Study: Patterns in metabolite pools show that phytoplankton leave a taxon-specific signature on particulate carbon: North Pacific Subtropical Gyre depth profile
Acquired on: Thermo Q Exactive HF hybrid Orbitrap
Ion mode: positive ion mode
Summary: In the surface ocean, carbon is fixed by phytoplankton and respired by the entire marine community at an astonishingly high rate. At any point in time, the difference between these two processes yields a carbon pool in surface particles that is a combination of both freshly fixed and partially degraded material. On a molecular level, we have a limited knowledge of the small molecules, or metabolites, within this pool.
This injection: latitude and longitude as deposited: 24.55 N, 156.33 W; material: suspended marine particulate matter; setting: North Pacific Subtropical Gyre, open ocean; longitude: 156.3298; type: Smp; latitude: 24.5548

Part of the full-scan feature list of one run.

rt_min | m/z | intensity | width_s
0.85 | 229.958 | 1.3e5 | 5
0.85 | 236.824 | 1.2e5 | 4
0.85 | 268.104 | 1.1e5 | 2
0.85 | 336.860 | 1.1e5 | 7
0.85 | 186.100 | 1.1e5 | 1
0.85 | 190.848 | 8.5e4 | 4
0.85 | 249.946 | 7.9e4 | 4
0.85 | 290.867 | 7.8e4 | 3
0.85 | 287.897 | 7.6e4 | 4
0.85 | 133.983 | 7.5e4 | 4
0.85 | 163.019 | 7.1e4 | 3
0.85 | 348.807 | 7.0e4 | 3
0.85 | 262.916 | 6.9e4 | 3
0.85 | 420.729 | 6.8e4 | 3
0.85 | 281.948 | 6.5e4 | 2
0.85 | 232.972 | 6.2e4 | 4
0.85 | 338.857 | 5.7e4 | 2
0.85 | 257.978 | 5.6e4 | 3
0.85 | 110.021 | 2.5e5 | 7
0.85 | 251.940 | 2.2e5 | 4
0.85 | 228.924 | 2.0e5 | 5
0.85 | 157.939 | 1.4e5 | 7
0.85 | 348.747 | 1.0e5 | 4
0.85 | 297.933 | 9.5e4 | 3
0.85 | 354.738 | 9.3e4 | 4
0.85 | 223.940 | 9.1e4 | 12
0.85 | 154.014 | 8.9e4 | 3
0.85 | 270.869 | 8.7e4 | 4
0.85 | 313.911 | 8.5e4 | 4
0.85 | 226.891 | 6.7e4 | 4
0.85 | 159.560 | 5.8e4 | 3
0.85 | 169.564 | 5.4e4 | 6
0.86 | 199.058 | 5.6e5 | 2
0.86 | 98.072 | 5.2e5 | 6
0.86 | 215.016 | 3.0e5 | 4
0.86 | 236.998 | 1.6e5 | 3
0.86 | 369.127 | 1.6e5 | 2
0.86 | 221.040 | 1.3e5 | 1
0.86 | 391.109 | 8.3e4 | 2
0.86 | 170.093 | 8.2e4 | 4
0.86 | 171.044 | 6.7e4 | 3
0.86 | 256.031 | 6.3e4 | 2
0.86 | 298.880 | 6.2e4 | 4
0.86 | 284.850 | 6.2e4 | 2
0.86 | 237.021 | 5.2e4 | 2
0.86 | 131.930 | 5.3e4 | 3
0.87 | 247.129 | 8.0e4 | 4
0.87 | 346.889 | 6.8e4 | 3
0.87 | 226.992 | 5.9e4 | 2
0.87 | 180.575 | 5.7e4 | 2
0.88 | 168.088 | 2.7e5 | 2
0.88 | 369.051 | 1.5e5 | 3
0.88 | 391.033 | 1.0e5 | 3
0.88 | 177.132 | 9.9e4 | 4
0.88 | 364.066 | 9.5e4 | 2
0.88 | 270.929 | 5.4e4 | 2
0.88 | 134.081 | 4.5e4 | 1
0.88 | 144.605 | 2.5e5 | 2
0.88 | 168.102 | 1.2e5 | 5
0.88 | 118.972 | 5.9e4 | 2
0.88 | 386.048 | 5.4e4 | 1
0.88 | 143.107 | 5.1e4 | 2
0.89 | 195.025 | 2.2e5 | 4
0.89 | 156.949 | 2.2e5 | 3
0.89 | 207.069 | 1.2e5 | 2
0.89 | 199.170 | 1.1e5 | 43
0.89 | 134.967 | 7.0e4 | 2
0.89 | 211.003 | 5.5e4 | 3
0.89 | 111.117 | 5.0e4 | 3
0.89 | 155.107 | 4.8e4 | 1
0.89 | 245.150 | 5.2e5 | 2
0.89 | 150.078 | 4.7e5 | 2
0.89 | 212.074 | 3.0e5 | 158
0.89 | 219.048 | 2.4e5 | 3
0.89 | 223.064 | 1.5e5 | 3
0.89 | 188.092 | 5.8e4 | 2
0.89 | 115.076 | 5.7e4 | 2
0.89 | 99.081 | 5.4e4 | 2
0.90 | 325.137 | 4.6e5 | 1
0.90 | 154.077 | 3.4e5 | 1
0.90 | 851.266 | 3.4e5 | 1
0.90 | 282.120 | 3.1e5 | 1
0.90 | 250.080 | 3.0e5 | 1
0.90 | 269.161 | 2.6e5 | 2
0.90 | 172.088 | 2.5e5 | 2
0.90 | 491.224 | 2.4e5 | 1
0.90 | 228.098 | 2.2e5 | 1
0.90 | 222.656 | 1.8e5 | 4
0.90 | 189.074 | 1.7e5 | 1
0.90 | 434.119 | 1.5e5 | 1
0.90 | 101.060 | 1.4e5 | 3
0.90 | 205.090 | 1.3e5 | 1
0.90 | 238.148 | 8.8e4 | 1
0.90 | 196.097 | 8.7e4 | 1
0.90 | 248.051 | 6.1e4 | 3
0.90 | 185.154 | 4.9e4 | 2
0.90 | 172.133 | 4.6e5 | 2
0.90 | 271.129 | 4.3e5 | 2
0.90 | 348.071 | 3.9e5 | 2
0.90 | 507.157 | 3.7e5 | 2
